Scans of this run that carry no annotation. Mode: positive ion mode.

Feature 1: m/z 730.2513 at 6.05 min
86.099, 2 | 125.000, 4 | 146.981, 2 | 184.073, 100 | 185.077, 7 | 476.315, 3 | 544.510, 5 | 571.470, 5 | 668.504, 11 | 695.462, 7 | 705.588, 31 | 706.597, 3 | 711.585, 2 | 712.582, 3 | 727.570, 54 | 728.248, 2 | 728.580, 2

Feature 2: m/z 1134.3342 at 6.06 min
184.078, 13 | 705.580, 36 | 727.595, 8 | 728.566, 12 | 732.545, 60 | 733.550, 10 | 733.573, 16 | 745.498, 14 | 754.528, 100 | 754.560, 28 | 755.538, 12 | 782.567, 24 | 782.590, 10 | 804.546, 77 | 828.552, 8 | 829.554, 10 | 830.540, 8 | 1134.348, 94

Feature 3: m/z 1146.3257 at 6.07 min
184.072, 10 | 571.471, 4 | 645.482, 3 | 695.447, 6 | 695.473, 4 | 728.591, 2 | 732.552, 67 | 733.549, 3 | 754.536, 100 | 755.523, 6 | 755.551, 2 | 769.485, 4 | 804.539, 4 | 806.567, 32 | 828.547, 67 | 829.547, 2 | 829.576, 3 | 1146.321, 68

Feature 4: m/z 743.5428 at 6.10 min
146.981, 3 | 184.072, 46 | 185.075, 4 | 478.329, 2 | 545.514, 2 | 549.482, 2 | 560.460, 1 | 571.469, 10 | 602.509, 2 | 602.525, 2 | 628.525, 1 | 684.477, 5 | 695.461, 18 | 725.562, 3 | 732.550, 100 | 733.537, 3 | 733.571, 2 | 737.575, 1

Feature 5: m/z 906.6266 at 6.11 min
629.549, 100 | 806.567, 5 | 807.570, 5 | 889.578, 13

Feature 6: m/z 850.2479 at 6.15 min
207.029, 4 | 223.064, 6 | 266.996, 9 | 281.053, 13 | 297.086, 4 | 341.021, 10 | 355.071, 47 | 371.099, 31 | 415.037, 3 | 429.086, 10 | 445.119, 15 | 503.103, 10 | 519.152, 2 | 577.135, 2 | 802.050, 5 | 815.206, 27 | 815.239, 4 | 850.246, 100

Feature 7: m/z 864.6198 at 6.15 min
184.073, 40 | 540.530, 16 | 599.515, 38 | 608.328, 29 | 624.521, 17 | 628.537, 90 | 679.554, 24 | 782.559, 59 | 782.588, 25 | 783.545, 13 | 804.542, 19 | 804.568, 13 | 806.549, 100 | 806.573, 87 | 806.607, 45 | 846.621, 91 | 847.541, 40 | 864.615, 45

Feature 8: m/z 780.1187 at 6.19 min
146.981, 3 | 184.073, 47 | 185.077, 6 | 575.500, 4 | 597.480, 22 | 721.478, 29 | 758.568, 71 | 759.572, 100 | 760.572, 49 | 761.568, 2 | 778.062, 2

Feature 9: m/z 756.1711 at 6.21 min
86.096, 3 | 184.073, 100

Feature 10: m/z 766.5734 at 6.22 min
184.073, 22 | 579.533, 3 | 580.537, 5 | 581.538, 27 | 623.509, 2 | 624.504, 5 | 625.507, 39 | 758.568, 98 | 766.563, 100

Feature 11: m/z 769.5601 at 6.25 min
146.982, 2 | 184.073, 23 | 478.327, 1 | 502.334, 3 | 575.502, 3 | 580.536, 12 | 597.484, 12 | 600.505, 1 | 721.475, 15 | 722.482, 1 | 752.558, 1 | 758.568, 100 | 759.574, 10 | 760.570, 3 | 761.580, 3 | 762.583, 2

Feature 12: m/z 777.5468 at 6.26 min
184.073, 2 | 319.195, 1 | 443.252, 1 | 478.255, 1 | 478.328, 12 | 502.258, 1 | 502.327, 15 | 503.331, 1 | 509.295, 1 | 575.500, 6 | 592.540, 1 | 637.418, 1 | 649.422, 5 | 664.243, 1 | 737.439, 2 | 758.566, 2 | 775.059, 1 | 777.541, 100

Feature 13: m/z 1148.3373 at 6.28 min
184.073, 7 | 502.320, 1 | 597.480, 6 | 721.472, 8 | 754.544, 1 | 758.569, 71 | 759.558, 4 | 759.588, 2 | 760.566, 1 | 780.551, 100 | 781.562, 4 | 1020.226, 2 | 1101.775, 3 | 1148.333, 39

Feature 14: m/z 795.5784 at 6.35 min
146.980, 2 | 184.072, 20 | 186.079, 1 | 198.966, 1 | 502.323, 4 | 601.496, 1 | 623.499, 18 | 625.507, 1 | 626.531, 4 | 654.545, 2 | 747.491, 19 | 759.576, 2 | 782.570, 3 | 784.578, 100 | 785.579, 9 | 785.616, 1 | 786.593, 2 | 795.581, 62

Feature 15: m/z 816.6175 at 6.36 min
184.073, 17 | 576.508, 3 | 675.531, 5 | 717.522, 2 | 758.566, 100

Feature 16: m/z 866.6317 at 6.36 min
184.073, 13 | 681.569, 1 | 767.534, 2 | 783.589, 1 | 806.563, 2 | 808.585, 100 | 866.619, 33

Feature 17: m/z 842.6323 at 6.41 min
184.073, 13 | 784.585, 100 | 842.636, 21

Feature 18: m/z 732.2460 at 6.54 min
86.098, 2 | 125.001, 3 | 184.073, 100 | 185.076, 7 | 714.598, 2

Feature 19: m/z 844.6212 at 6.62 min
184.073, 17 | 185.077, 2 | 219.174, 1 | 760.582, 14 | 761.586, 100 | 786.592, 2 | 844.621, 41

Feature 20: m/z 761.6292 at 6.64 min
86.099, 4 | 125.001, 11 | 166.063, 2 | 184.073, 100 | 184.857, 2 | 184.962, 5 | 185.076, 38 | 496.338, 3 | 497.343, 4 | 505.347, 2 | 578.523, 2 | 759.158, 14

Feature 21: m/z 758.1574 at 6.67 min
125.001, 3 | 184.073, 100 | 185.076, 2

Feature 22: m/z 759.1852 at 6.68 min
86.097, 1 | 124.998, 2 | 184.073, 100 | 185.077, 7

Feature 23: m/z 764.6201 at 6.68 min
184.073, 98 | 185.077, 49 | 186.078, 47 | 187.081, 12 | 579.535, 100

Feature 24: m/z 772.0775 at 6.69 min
86.098, 1 | 124.999, 3 | 146.982, 3 | 184.073, 84 | 185.077, 10 | 504.342, 3 | 505.343, 1 | 577.522, 4 | 578.527, 2 | 599.501, 14 | 600.504, 8 | 723.492, 15 | 724.497, 12 | 760.582, 100 | 761.583, 90 | 762.593, 3 | 770.129, 1 | 772.073, 21

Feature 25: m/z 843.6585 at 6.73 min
184.074, 13 | 658.587, 4 | 660.550, 1 | 756.594, 2 | 760.584, 100 | 770.606, 1 | 783.523, 1 | 783.589, 2 | 784.539, 5 | 784.565, 2 | 785.585, 19 | 834.593, 2 | 834.623, 1 | 835.613, 4

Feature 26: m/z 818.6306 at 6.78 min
184.073, 50 | 504.354, 2 | 506.354, 2 | 526.334, 2 | 577.519, 1 | 578.521, 3 | 719.542, 2 | 759.511, 2 | 760.585, 100 | 786.606, 3 | 810.600, 21

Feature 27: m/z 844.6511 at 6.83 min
184.073, 16 | 786.599, 100 | 844.640, 27

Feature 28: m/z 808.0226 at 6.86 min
146.981, 5 | 184.074, 55 | 185.066, 1 | 185.080, 2 | 504.336, 2 | 506.354, 2 | 507.370, 2 | 524.294, 2 | 524.325, 2 | 603.527, 4 | 603.551, 2 | 625.520, 41 | 652.530, 5 | 749.503, 43 | 785.074, 3 | 786.595, 88 | 787.609, 100 | 788.606, 32

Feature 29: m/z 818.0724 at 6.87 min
184.072, 7 | 502.336, 11 | 503.338, 2 | 506.346, 8 | 506.365, 7 | 507.373, 3 | 526.328, 4 | 675.914, 5 | 675.938, 5 | 677.977, 2 | 718.543, 4 | 734.548, 2 | 759.568, 2 | 760.585, 5 | 810.601, 17 | 811.597, 2 | 815.444, 5 | 818.073, 100

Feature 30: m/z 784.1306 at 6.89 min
124.999, 3 | 184.073, 100 | 185.076, 9 | 600.529, 2 | 628.531, 2 | 724.498, 2 | 758.572, 9 | 759.583, 5 | 760.585, 2 | 761.580, 3 | 782.580, 3

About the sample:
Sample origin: Homo sapiens
Study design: Plasma untargeted metabolomics and lipidomics of scleroderma patients at low or high risk of pulmonary arterial hypertension (PAH) compared with healthy controls. High-risk patients underwent catheterization and were classed as normal, borderline or PAH. Blood was drawn at rest and at peak exercise.
Method: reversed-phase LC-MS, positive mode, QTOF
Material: plasma
Treatment: peak exercise
Clinical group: scleroderma with PAH
Data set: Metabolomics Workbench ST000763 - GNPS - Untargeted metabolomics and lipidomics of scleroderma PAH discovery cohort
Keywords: Metabolomics Workbench, ST000763, MS analysis
MassIVE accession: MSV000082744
